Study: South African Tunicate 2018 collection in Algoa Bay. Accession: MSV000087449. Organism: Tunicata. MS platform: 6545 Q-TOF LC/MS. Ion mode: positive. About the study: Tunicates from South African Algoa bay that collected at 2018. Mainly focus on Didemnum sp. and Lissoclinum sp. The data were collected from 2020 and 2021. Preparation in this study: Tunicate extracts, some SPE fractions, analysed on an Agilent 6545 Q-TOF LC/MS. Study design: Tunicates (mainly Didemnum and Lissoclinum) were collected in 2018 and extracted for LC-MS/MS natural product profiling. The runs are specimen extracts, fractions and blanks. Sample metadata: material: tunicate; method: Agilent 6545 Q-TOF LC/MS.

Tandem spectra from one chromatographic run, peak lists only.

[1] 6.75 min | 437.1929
TALL (40-100%) | 64.9771, 89.0601, 180.1763, 212.2403, 252.0139, 337.0658, 437.1900

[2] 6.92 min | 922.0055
TALL (40-100%) | 250.9107, 922.0076
MEDIUM (10-40%) | 68.9701, 89.0571, 127.0371, 187.9435, 190.9536, 324.9297, 328.9625, 545.9032, 565.9617, 655.2982, 657.9610, 677.9773, 679.9778, 789.9951, 791.0280, 847.0959
SHORT (0-10%) | 238.9522, 283.9982, 341.9402, 678.8665

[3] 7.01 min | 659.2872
TALL (40-100%) | 659.2873
SHORT (0-10%) | 55.0531, 131.0673, 270.2820, 271.2093, 334.2451, 391.1630, 403.2902, 410.9055, 417.9711, 516.7645, 516.7959, 517.7600

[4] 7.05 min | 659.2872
TALL (40-100%) | 64.9766, 153.0907
MEDIUM (10-40%) | 361.9830, 412.9703

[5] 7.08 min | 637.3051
TALL (40-100%) | 57.0697, 337.0222, 525.1781, 581.2416
MEDIUM (10-40%) | 70.0654, 83.0482, 147.1158, 239.0447, 295.1069, 338.0245, 393.0837, 470.1158, 526.1800, 582.2411
SHORT (0-10%) | 58.0736, 138.0602, 177.1104, 227.0481, 257.0577, 339.0252, 394.0912, 469.1132

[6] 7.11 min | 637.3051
TALL (40-100%) | 637.3062
MEDIUM (10-40%) | 131.0795, 301.2722, 382.3135, 525.1748, 581.2423
SHORT (0-10%) | 333.1710, 352.2838, 379.3362, 381.3082, 571.6612, 579.4809, 582.2455, 582.5392, 634.9967

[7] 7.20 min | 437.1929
TALL (40-100%) | 437.2340
MEDIUM (10-40%) | 437.1839

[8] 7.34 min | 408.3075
TALL (40-100%) | 81.0183
MEDIUM (10-40%) | 57.0691, 248.1608, 250.1771
SHORT (0-10%) | 82.0225, 94.0256, 108.0383, 109.0994, 137.0782, 151.0947, 178.1183, 192.1361, 206.1193, 206.1483, 221.1687, 230.1237, 266.1733, 267.1631, 292.1314, 299.2291, 343.1543, 362.3006

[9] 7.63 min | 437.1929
TALL (40-100%) | 120.0814, 437.1933
MEDIUM (10-40%) | 158.0978, 199.0919, 273.1422, 353.1713, 381.2726

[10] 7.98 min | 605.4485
TALL (40-100%) | 605.4500
MEDIUM (10-40%) | 89.0586, 207.1000, 263.1622, 264.1659, 309.1903, 321.1743
SHORT (0-10%) | 133.0843, 181.1241, 221.1357, 257.2536, 283.2666, 295.1541, 296.2557, 349.2084, 383.2523, 463.3508, 476.2308, 562.4351, 571.3298, 587.2275, 591.3516

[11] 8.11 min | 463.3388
TALL (40-100%) | 463.3386
SHORT (0-10%) | 89.0593, 134.0881, 226.1788, 226.1969, 240.2377, 406.7449, 445.9452

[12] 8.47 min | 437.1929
TALL (40-100%) | 156.0119, 161.0920, 186.0446, 437.1880
MEDIUM (10-40%) | 57.0688, 87.0452, 133.0740, 152.1161, 154.9409, 214.2557, 239.1779, 342.1317, 371.2425
SHORT (0-10%) | 279.1090

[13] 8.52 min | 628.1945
TALL (40-100%) | 355.0690, 371.0996
MEDIUM (10-40%) | 73.0468, 124.0791, 149.0434, 223.0634, 281.0482, 297.0784, 356.0713, 357.0644, 372.1049, 429.0891, 445.1177
SHORT (0-10%) | 117.0901, 167.0516, 266.9971, 268.0005, 341.0145, 343.0165, 373.1001, 430.0871, 431.0871

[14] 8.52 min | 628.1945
TALL (40-100%) | 73.0467
MEDIUM (10-40%) | 74.0476, 207.0307, 223.0624, 224.0640, 266.9966, 267.9983, 281.0492, 341.0157, 355.0683, 429.0818
SHORT (0-10%) | 87.0438, 111.0427, 123.0810, 149.0418, 268.9955, 282.0462, 283.0541, 311.2935, 344.0169, 357.0639, 511.3147

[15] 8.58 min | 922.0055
TALL (40-100%) | 565.9608, 677.9775, 789.9897, 922.0085
MEDIUM (10-40%) | 74.0111, 125.0005, 229.9211, 242.8465, 257.1497, 321.9249, 523.9565, 545.9532, 546.9587, 675.9786, 769.9766, 814.0775, 835.2484
SHORT (0-10%) | 411.9413, 451.9475, 585.9583, 679.9713, 790.9929

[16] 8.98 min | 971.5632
TALL (40-100%) | 971.5616
SHORT (0-10%) | 441.3514, 779.0272

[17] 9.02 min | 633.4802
TALL (40-100%) | 633.4793
SHORT (0-10%) | 149.1351, 177.1112, 293.1534, 319.1409, 321.1742, 329.1738, 431.8499, 437.1927, 553.2830, 574.2847, 591.4443, 617.4327

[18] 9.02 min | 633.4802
TALL (40-100%) | 311.2939, 321.1764, 633.4785
MEDIUM (10-40%) | 70.0283, 71.0845, 96.0416, 149.1309, 252.1515, 312.2971, 313.2998, 322.1826, 349.2099, 371.2497, 382.3309, 406.3111, 521.2723, 534.2649
SHORT (0-10%) | 266.2085, 327.2246, 403.3240, 404.3095, 419.9318

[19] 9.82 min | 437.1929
TALL (40-100%) | 322.1469, 361.9710, 437.1873
MEDIUM (10-40%) | 69.0334, 83.0843
SHORT (0-10%) | 119.0814, 303.1213

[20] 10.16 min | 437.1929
TALL (40-100%) | 437.1970
MEDIUM (10-40%) | 124.0640, 256.2561, 328.0121
SHORT (0-10%) | 361.9830

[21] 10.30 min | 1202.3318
TALL (40-100%) | 355.0677, 429.0857, 503.1048, 1202.3286
MEDIUM (10-40%) | 281.0492, 282.0577, 295.1026, 356.0684, 357.0640, 430.0872, 504.1097, 577.1256, 1186.3101
SHORT (0-10%) | 149.0596, 207.0335, 296.0996, 358.0663, 369.1308, 370.1203, 415.0333, 431.0802, 1187.3242

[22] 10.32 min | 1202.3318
TALL (40-100%) | 221.0837, 281.0508, 355.0694, 429.0867
MEDIUM (10-40%) | 147.0650, 148.0676, 207.0311, 222.0877, 282.0509, 295.1012, 341.0167, 356.0703, 430.0885, 431.0883, 503.1053, 504.1036
SHORT (0-10%) | 73.0464, 342.0204, 343.0121, 357.0712, 369.1200, 415.0363

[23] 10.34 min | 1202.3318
TALL (40-100%) | 355.0687, 429.0870, 1202.3298
MEDIUM (10-40%) | 147.0652, 221.0835, 281.0503, 282.0519, 296.1024, 356.0712, 430.0880, 503.1075, 504.1063
SHORT (0-10%) | 222.0844, 295.1067, 431.0841, 432.0864, 578.1266, 579.1252, 792.6355, 1186.3118, 1187.3079, 1189.2921

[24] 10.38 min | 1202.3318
TALL (40-100%) | 221.0828, 281.0500, 355.0694, 429.0873
MEDIUM (10-40%) | 147.0641, 207.0310, 222.0831, 282.0516, 295.1023, 341.0175, 356.0711, 369.1208, 415.0348, 430.0862, 431.0846, 503.1070, 504.1037, 505.1035
SHORT (0-10%) | 342.0184, 343.0149, 357.0703, 489.0491

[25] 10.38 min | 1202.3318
TALL (40-100%) | 73.0464, 147.0646, 221.0838, 281.0496, 341.0176, 355.0691
MEDIUM (10-40%) | 148.0665, 207.0316, 222.0849, 266.9989, 282.0520, 342.0180, 343.0126, 356.0674, 357.0661, 415.0365
SHORT (0-10%) | 149.0620, 208.0345, 223.0789, 283.0459, 400.9789, 429.0866

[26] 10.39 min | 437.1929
TALL (40-100%) | 437.1968
MEDIUM (10-40%) | 135.0800, 191.9355
SHORT (0-10%) | 191.9725, 379.2079

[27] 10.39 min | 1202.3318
TALL (40-100%) | 355.0685, 429.0876, 503.1047, 1202.3325
MEDIUM (10-40%) | 221.0869, 222.0815, 281.0490, 295.1020, 341.0151, 356.0645, 430.0840, 431.0849, 504.1107, 505.1055, 577.1206, 1188.3104
SHORT (0-10%) | 282.0462, 369.1197, 651.1425, 1185.3107, 1187.3011, 1189.3025

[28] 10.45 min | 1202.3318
TALL (40-100%) | 73.0465, 147.0644, 207.0318, 221.0838, 281.0503, 341.0161, 355.0688
MEDIUM (10-40%) | 208.0343, 222.0849, 266.9969, 282.0508, 283.0502, 295.1028, 326.9685, 342.0195, 343.0139, 356.0690, 357.0652, 415.0343, 430.0917
SHORT (0-10%) | 148.0671, 429.0895

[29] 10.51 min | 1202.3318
TALL (40-100%) | 429.0875, 503.1053, 1202.3293
MEDIUM (10-40%) | 207.0313, 221.0835, 281.0497, 282.0505, 295.1014, 296.1013, 355.0696, 356.0724, 430.0893
SHORT (0-10%) | 73.0462, 222.0874, 369.1181, 372.1230, 415.0307, 504.1028, 1185.3130, 1186.3015, 1187.3046, 1188.3030

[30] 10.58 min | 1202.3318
TALL (40-100%) | 221.0836, 281.0499, 355.0690, 429.0884
MEDIUM (10-40%) | 73.0463, 147.0652, 207.0320, 222.0844, 282.0535, 295.1018, 341.0158, 356.0708, 357.0696, 415.0339, 430.0894, 431.0851, 503.1059, 504.1068
SHORT (0-10%) | 208.0303, 283.0464, 416.0360, 505.1071

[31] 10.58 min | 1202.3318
TALL (40-100%) | 73.0467, 147.0648, 207.0316, 221.0837, 281.0502, 355.0688
MEDIUM (10-40%) | 266.9980, 268.0009, 282.0502, 283.0484, 326.9673, 341.0175, 342.0168, 356.0671, 357.0690, 415.0346, 429.0873
SHORT (0-10%) | 148.0637, 222.0874, 223.0841, 268.9954, 343.0133

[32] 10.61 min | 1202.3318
TALL (40-100%) | 221.0841, 281.0501, 355.0697
MEDIUM (10-40%) | 73.0465, 147.0642, 282.0523, 295.1019, 341.0175, 356.0689, 357.0671, 415.0357, 429.0889, 430.0894, 431.0869, 503.1067, 504.1071
SHORT (0-10%) | 207.0332, 222.0854, 342.0171, 343.0133, 369.1211, 416.0394

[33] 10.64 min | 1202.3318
TALL (40-100%) | 355.0687, 429.0872, 503.1061, 1202.3313
MEDIUM (10-40%) | 221.0844, 281.0498, 430.0881, 504.1078
SHORT (0-10%) | 222.0833, 282.0500, 283.0505, 296.1025, 297.0979, 341.0133, 356.0773, 369.1224, 370.1230, 489.0543, 505.1071, 949.2261, 1169.2628, 1188.2975

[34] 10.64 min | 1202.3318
TALL (40-100%) | 221.0837, 281.0505, 355.0696, 429.0876
MEDIUM (10-40%) | 147.0647, 207.0321, 222.0856, 282.0493, 283.0497, 295.1022, 341.0150, 342.0186, 356.0709, 357.0674, 415.0378, 430.0887, 431.0858, 503.1084
SHORT (0-10%) | 223.0796, 296.1030, 504.1070, 505.1013

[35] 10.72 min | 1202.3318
TALL (40-100%) | 355.0696, 429.0891, 503.1070, 1202.3291
MEDIUM (10-40%) | 221.0836, 281.0495, 295.1026, 356.0680, 430.0876, 504.1090, 506.1019
SHORT (0-10%) | 222.0865, 297.0960, 341.0147, 369.1197, 416.0391, 430.1298, 653.1456, 726.1567, 1185.3141, 1186.3035, 1188.3080

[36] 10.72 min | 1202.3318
TALL (40-100%) | 221.0842, 281.0512, 355.0696, 429.0883
MEDIUM (10-40%) | 73.0468, 147.0644, 207.0333, 222.0841, 223.0812, 282.0510, 295.1032, 341.0174, 356.0704, 357.0677, 369.1206, 430.0912, 431.0864, 503.1062, 504.1068, 505.1061
SHORT (0-10%) | 415.0380, 416.0361

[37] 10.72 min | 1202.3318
TALL (40-100%) | 73.0466, 147.0650, 207.0320, 221.0833, 281.0505, 341.0160, 355.0698
MEDIUM (10-40%) | 148.0659, 222.0846, 223.0847, 266.9986, 282.0511, 326.9672, 342.0159, 356.0697, 357.0675, 400.9831, 415.0360
SHORT (0-10%) | 208.0328, 295.1020, 416.0355, 417.0360

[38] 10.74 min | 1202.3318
TALL (40-100%) | 281.0498, 355.0697, 429.0889, 503.1071, 1202.3339
MEDIUM (10-40%) | 221.0850, 222.0829, 295.1039, 343.0190, 356.0689, 357.0655, 369.1197, 431.0806, 504.1073, 1188.3086
SHORT (0-10%) | 169.0834, 326.9635, 430.0863, 444.1371, 578.1264, 1185.3069, 1187.3022

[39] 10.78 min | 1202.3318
TALL (40-100%) | 221.0837, 281.0500, 355.0696, 429.0873
MEDIUM (10-40%) | 73.0468, 147.0650, 207.0315, 222.0838, 223.0802, 282.0495, 283.0462, 295.1024, 341.0186, 356.0690, 415.0354, 430.0893, 431.0886, 503.1071, 505.1010
SHORT (0-10%) | 342.0179, 369.1200, 417.0355

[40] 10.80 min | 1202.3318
TALL (40-100%) | 73.0466, 147.0647, 207.0323, 221.0844, 281.0496, 341.0169, 355.0696
MEDIUM (10-40%) | 208.0315, 222.0851, 266.9977, 282.0522, 326.9630, 342.0161, 343.0173, 356.0685, 415.0345, 429.0875
SHORT (0-10%) | 148.0671, 223.0844, 267.9995, 283.0459, 295.1035

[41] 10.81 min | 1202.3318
TALL (40-100%) | 355.0690, 429.0880, 1202.3311
MEDIUM (10-40%) | 221.0851, 281.0507, 295.1017, 369.1216, 430.0883, 431.0867, 503.1082, 504.1083, 505.0999, 1186.3092, 1188.2991
SHORT (0-10%) | 221.1040, 225.0764, 326.9604, 341.0182, 357.0704, 443.1381, 481.3256, 1187.2982

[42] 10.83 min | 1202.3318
TALL (40-100%) | 221.0842, 281.0504, 355.0697, 429.0875
MEDIUM (10-40%) | 73.0464, 147.0652, 207.0332, 282.0503, 283.0482, 295.1035, 341.0164, 356.0699, 357.0707, 369.1224, 415.0360, 430.0907, 431.0875, 503.1057, 504.1060
SHORT (0-10%) | 208.0341, 222.0862, 223.0846

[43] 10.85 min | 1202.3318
TALL (40-100%) | 221.0852, 295.1031, 355.0687, 429.0882, 1202.3324
MEDIUM (10-40%) | 207.0306, 222.0876, 223.0805, 281.0512, 282.0468, 356.0673, 365.7574, 369.1201, 430.0913, 431.0880, 503.1077, 504.1077, 651.1412, 1187.2931
SHORT (0-10%) | 357.0688, 505.1111, 1186.2964

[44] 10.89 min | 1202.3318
TALL (40-100%) | 429.0890, 503.1060, 1202.3312
MEDIUM (10-40%) | 73.0461, 221.0836, 281.0526, 355.0685, 356.0688, 357.0689, 358.0732, 430.0884, 504.1081, 505.1068
SHORT (0-10%) | 147.0660, 282.0513, 296.0998, 431.0883, 474.9976, 577.1248, 578.1275, 947.2302, 1185.3026

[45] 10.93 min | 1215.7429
TALL (40-100%) | 1215.7399
SHORT (0-10%) | 750.5156, 841.8154, 987.7758, 1071.7303

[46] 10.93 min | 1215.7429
TALL (40-100%) | 1215.7440
MEDIUM (10-40%) | 371.0977
SHORT (0-10%) | 295.1143, 690.5613, 810.6896

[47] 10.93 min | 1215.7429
TALL (40-100%) | 1215.7496
MEDIUM (10-40%) | 207.0348, 362.2050, 551.2721, 1212.7856
SHORT (0-10%) | 565.5400, 963.8227

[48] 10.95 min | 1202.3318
TALL (40-100%) | 221.0837, 355.0696, 429.0867, 1202.3304
MEDIUM (10-40%) | 147.0667, 207.0350, 223.0780, 281.0500, 282.0520, 295.1041, 297.0988, 356.0665, 357.0708, 369.1194, 370.1193, 430.0872, 431.0845, 503.1062, 504.1053
SHORT (0-10%) | 296.1003, 415.0298, 1186.3085

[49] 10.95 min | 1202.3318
TALL (40-100%) | 221.0838, 281.0507, 355.0689, 356.0687, 429.0874
MEDIUM (10-40%) | 73.0463, 147.0652, 207.0307, 222.0838, 282.0523, 295.1023, 296.1052, 341.0171, 342.0208, 357.0664, 369.1211, 370.1250, 415.0371, 430.0882, 431.0887, 503.1050, 504.1055

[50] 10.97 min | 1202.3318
TALL (40-100%) | 73.0468, 147.0646, 207.0320, 221.0844, 281.0505, 341.0178, 355.0694
MEDIUM (10-40%) | 208.0322, 222.0853, 266.9979, 282.0509, 326.9641, 342.0177, 343.0138, 356.0691, 415.0365
SHORT (0-10%) | 223.0804, 283.0496, 295.1043, 400.9838, 416.0358, 431.0838

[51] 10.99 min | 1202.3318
TALL (40-100%) | 221.0840, 355.0696, 429.0885, 1202.3318
MEDIUM (10-40%) | 266.9984, 281.0518, 282.0492, 356.0676, 357.0602, 430.0882, 431.0874, 503.1070, 504.1047, 505.1068, 577.1248, 1187.2921
SHORT (0-10%) | 207.0289, 341.0149, 369.1194, 489.0549, 563.0779, 1185.2941

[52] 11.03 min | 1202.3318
TALL (40-100%) | 355.0688, 429.0888, 1202.3317
MEDIUM (10-40%) | 221.0839, 281.0487, 295.1036, 341.0197, 356.0712, 430.0862, 503.1082
SHORT (0-10%) | 266.9997, 357.0634, 369.1213, 431.0827, 432.0913, 504.1107, 506.1058, 581.1175, 875.1874, 1170.2789, 1186.3109, 1187.3092

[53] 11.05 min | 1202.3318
TALL (40-100%) | 73.0465, 147.0648, 207.0314, 221.0834, 281.0504, 341.0168, 355.0694
MEDIUM (10-40%) | 148.0645, 222.0854, 266.9980, 282.0520, 342.0200, 356.0673, 415.0360
SHORT (0-10%) | 74.0497, 149.0613, 283.0499, 326.9663, 343.0172, 416.0341, 429.0865, 431.0909

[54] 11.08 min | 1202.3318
TALL (40-100%) | 221.0845, 281.0498, 355.0697, 429.0892, 503.1064, 1202.3291
MEDIUM (10-40%) | 282.0527, 295.1021, 296.1043, 341.0152, 356.0661, 357.0666, 369.1216, 430.0918, 431.0863, 504.1042, 505.1042, 1187.3060
SHORT (0-10%) | 266.9986, 415.0293, 964.2444, 1186.3074

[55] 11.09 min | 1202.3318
TALL (40-100%) | 221.0843, 281.0499, 355.0694, 429.0879
MEDIUM (10-40%) | 73.0461, 147.0649, 207.0309, 222.0839, 282.0516, 295.1032, 341.0165, 342.0172, 356.0698, 357.0660, 415.0354, 430.0882, 431.0877, 503.1086
SHORT (0-10%) | 326.9632, 369.1194, 489.0509, 504.1067

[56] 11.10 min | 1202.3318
TALL (40-100%) | 355.0695, 429.0876, 1202.3303
MEDIUM (10-40%) | 221.0841, 281.0504, 341.0179, 430.0901, 431.0838, 503.1073, 504.1071, 1188.3062
SHORT (0-10%) | 73.0474, 207.0354, 208.0294, 282.0505, 295.1012, 356.0664, 357.0611, 505.1035, 875.1857, 1185.3040, 1187.2993

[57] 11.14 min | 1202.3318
TALL (40-100%) | 281.0492, 355.0688, 429.0859, 503.1071, 1202.3304
MEDIUM (10-40%) | 221.0833, 296.1013, 356.0712, 430.0889, 431.0869, 504.1057, 1186.3175, 1188.2910
SHORT (0-10%) | 207.0325, 282.0518, 295.0999, 369.1255, 505.1077, 506.1044, 743.1787, 1188.3334, 1189.3008

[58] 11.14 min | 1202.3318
TALL (40-100%) | 221.0839, 281.0502, 355.0693, 429.0872
MEDIUM (10-40%) | 147.0657, 207.0318, 222.0832, 282.0512, 295.1030, 296.1028, 341.0175, 356.0712, 357.0659, 430.0895, 431.0859, 503.1076
SHORT (0-10%) | 73.0465, 283.0499, 342.0149, 369.1210, 504.1069, 505.1057

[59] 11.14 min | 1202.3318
TALL (40-100%) | 73.0465, 147.0647, 207.0321, 221.0842, 281.0501, 341.0168, 355.0695
MEDIUM (10-40%) | 208.0311, 266.9976, 282.0524, 283.0511, 295.1050, 342.0172, 343.0158, 356.0705, 357.0670, 400.9846, 415.0375
SHORT (0-10%) | 74.0487, 222.0837, 326.9673, 417.0344

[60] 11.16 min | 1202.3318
TALL (40-100%) | 355.0678, 429.0875, 1202.3313
MEDIUM (10-40%) | 221.0838, 281.0511, 282.0473, 295.1029, 356.0686, 430.0893, 503.1082, 504.1068
SHORT (0-10%) | 148.0639, 221.2538, 222.0869, 296.1020, 357.0692, 369.1179, 431.0839, 505.1018, 1185.3058, 1186.3007, 1189.3031
